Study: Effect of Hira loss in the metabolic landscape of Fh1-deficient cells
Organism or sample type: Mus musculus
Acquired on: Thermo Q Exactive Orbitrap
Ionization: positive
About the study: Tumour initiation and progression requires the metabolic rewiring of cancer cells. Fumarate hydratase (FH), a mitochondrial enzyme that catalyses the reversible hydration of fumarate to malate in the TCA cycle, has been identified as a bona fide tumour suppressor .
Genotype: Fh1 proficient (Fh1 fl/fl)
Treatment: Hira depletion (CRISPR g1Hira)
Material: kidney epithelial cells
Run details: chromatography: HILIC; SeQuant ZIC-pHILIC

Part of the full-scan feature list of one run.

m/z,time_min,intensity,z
165.102,6.26,2.4e5,-
126.102,6.26,2.4e5,-
160.133,6.28,5.6e5,-
330.155,6.28,2.6e5,-
96.064,6.28,2.6e5,-
302.138,6.28,2.2e5,-
288.224,6.28,2.1e5,-
117.068,6.30,1.8e6,-
125.090,6.30,5.3e5,-
612.181,6.30,2.3e5,-
346.031,6.32,4.3e5,-
253.179,6.32,2.8e5,-
212.077,6.34,3.2e5,-
685.202,6.34,2.6e5,-
135.101,6.34,2.2e5,-
74.060,6.36,4.3e5,-
98.984,6.38,4.6e5,-
79.021,6.40,2.2e6,-
127.086,6.40,2.5e5,-
86.060,6.42,5.9e5,-
275.258,6.42,2.2e5,-
79.021,6.48,2.2e6,-
190.107,6.48,8.0e5,-
203.103,6.48,3.9e5,-
284.196,6.48,2.4e5,-
134.081,6.50,2.5e6,1
88.076,6.50,1.7e6,-
186.222,6.50,5.5e5,-
414.259,6.50,4.0e5,1
332.185,6.50,3.7e5,-
285.181,6.50,3.3e5,-
372.065,6.50,3.0e5,-
185.092,6.50,3.0e5,-
374.062,6.50,2.9e5,-
141.066,6.50,2.2e5,-
123.055,6.52,1.8e6,-
149.023,6.52,6.8e5,-
157.170,6.52,4.6e5,-
150.058,6.52,4.0e5,-
138.066,6.52,3.7e5,-
486.280,6.52,3.2e5,-
184.097,6.52,2.2e5,-
229.154,6.52,2.2e5,-
130.159,6.52,2.1e5,-
151.087,6.52,2.1e5,-
405.199,6.54,4.2e5,-
232.117,6.54,3.9e5,-
156.138,6.54,3.4e5,-
177.055,6.54,3.4e5,-
217.107,6.54,3.2e5,-
200.173,6.54,2.1e5,-
136.076,6.56,1.5e6,-
276.195,6.56,6.9e5,-
428.275,6.56,4.3e5,1
240.142,6.56,2.4e5,-
183.101,6.56,2.3e5,-
249.123,6.56,2.2e5,-
385.196,6.56,2.1e5,-
288.143,6.58,5.6e5,-
286.201,6.58,4.4e5,-
98.983,6.58,4.1e5,-
271.165,6.58,2.4e5,-
265.165,6.58,2.3e5,-
88.076,6.59,1.6e6,-
102.128,6.59,1.4e6,-
212.077,6.59,3.9e5,-
125.107,6.59,3.8e5,-
180.102,6.59,3.3e5,-
230.140,6.59,3.3e5,-
109.076,6.59,2.5e5,-
241.154,6.61,1.1e6,-
279.159,6.61,6.8e5,-
142.086,6.61,5.0e5,-
88.112,6.61,4.0e5,-
168.113,6.61,3.1e5,-
401.194,6.61,2.4e5,-
332.005,6.63,4.2e5,-
250.988,6.63,2.9e5,-
249.185,6.63,2.3e5,-
146.117,6.65,2.1e6,-
315.158,6.65,1.6e6,-
323.174,6.65,1.0e6,-
270.148,6.65,7.6e5,-
123.084,6.65,5.9e5,-
538.162,6.65,3.5e5,-
261.159,6.65,3.4e5,-
289.139,6.65,2.4e5,-
382.200,6.67,1.1e6,1
244.129,6.67,5.5e5,-
381.179,6.67,3.8e5,-
258.153,6.67,2.7e5,-
126.128,6.69,2.2e6,1
84.081,6.69,3.4e5,-
656.251,6.71,5.0e5,1
129.102,6.71,2.2e5,-
144.085,6.73,5.1e5,-
353.206,6.73,4.6e5,-
344.034,6.73,4.2e5,-
105.074,6.73,3.9e5,-
136.062,6.73,2.9e5,-
114.055,6.73,2.7e5,-
331.201,6.75,2.8e5,-
239.148,6.75,2.8e5,-
218.102,6.75,2.7e5,-
79.021,6.77,2.5e6,-
128.070,6.77,2.0e6,-
349.117,6.77,5.6e5,-
425.177,6.77,5.0e5,-
100.112,6.77,3.2e5,-
189.123,6.77,3.0e5,-
447.160,6.77,2.5e5,-
758.219,6.77,2.2e5,-
302.138,6.77,2.1e5,-
212.103,6.79,2.6e6,-
213.094,6.79,1.9e6,-
424.185,6.79,1.0e6,-
196.080,6.79,4.7e5,-
339.158,6.79,4.3e5,-
298.096,6.79,3.5e5,-
400.144,6.79,3.1e5,-
461.138,6.79,2.8e5,-
294.133,6.79,2.7e5,-
550.708,6.79,2.5e5,-
438.178,6.81,3.2e5,-
612.182,6.81,2.8e5,-
212.081,6.83,1.1e6,-
339.620,6.83,6.0e5,-
98.984,6.83,4.2e5,-
297.159,6.83,4.2e5,-
128.082,6.83,2.5e5,-
503.123,6.83,2.2e5,-
394.172,6.85,6.4e5,-
564.290,6.85,4.6e5,1
169.097,6.85,2.8e5,-
166.053,6.85,2.5e5,-
216.094,6.85,2.4e5,-
79.021,6.86,2.2e6,-
146.165,6.86,9.8e5,-
391.283,6.86,5.7e5,-
275.103,6.86,4.8e5,-
148.042,6.86,3.0e5,-
386.146,6.86,3.0e5,-
388.196,6.86,2.7e5,-
243.148,6.86,2.7e5,-
147.076,6.86,2.7e5,-
188.092,6.86,2.5e5,-
401.247,6.88,6.5e5,-
184.073,6.88,3.7e5,-
227.139,6.88,2.6e5,-
174.033,6.88,2.4e5,-
482.404,6.88,2.1e5,-
195.088,6.90,7.4e5,-
332.999,6.90,4.6e5,-
127.039,6.90,3.5e5,-
198.112,6.90,3.1e5,-
420.212,6.90,2.6e5,-
244.190,6.90,2.2e5,-
79.021,6.92,2.1e6,-
180.086,6.92,1.1e6,-
198.097,6.92,3.3e5,-
207.639,6.92,2.5e5,-
203.052,6.94,4.7e5,-
145.049,6.94,4.6e5,-
212.117,6.94,4.5e5,-
280.121,6.94,3.7e5,-
246.133,6.94,3.3e5,-
248.124,6.94,3.1e5,-
299.160,6.94,2.5e5,-
174.992,6.94,2.5e5,-
163.109,6.94,2.3e5,-
365.206,6.96,9.9e5,-
204.087,6.96,4.3e5,-
226.107,6.96,4.3e5,-
170.081,6.96,2.5e5,-
155.081,6.96,2.1e5,-
182.092,6.98,4.8e5,-
229.118,6.98,4.2e5,-
98.984,6.98,4.1e5,-
302.070,6.98,3.9e5,-
224.111,6.98,3.5e5,-
85.028,6.98,2.4e5,-
154.086,6.98,2.1e5,-
213.094,7.00,1.8e6,-
228.123,7.00,9.0e5,-
206.081,7.00,4.9e5,-
396.168,7.00,4.3e5,-
686.199,7.00,2.5e5,-
258.153,7.00,2.4e5,-
107.048,7.00,2.3e5,-
250.050,7.02,2.4e6,1
313.175,7.02,7.8e5,-
240.142,7.02,3.7e5,-
137.060,7.02,3.7e5,-
140.011,7.02,3.4e5,-
264.159,7.02,2.2e5,-
363.154,7.02,2.1e5,-
90.091,7.04,2.6e6,-
88.076,7.04,1.5e6,-
81.045,7.04,1.1e6,-
86.060,7.04,6.1e5,-
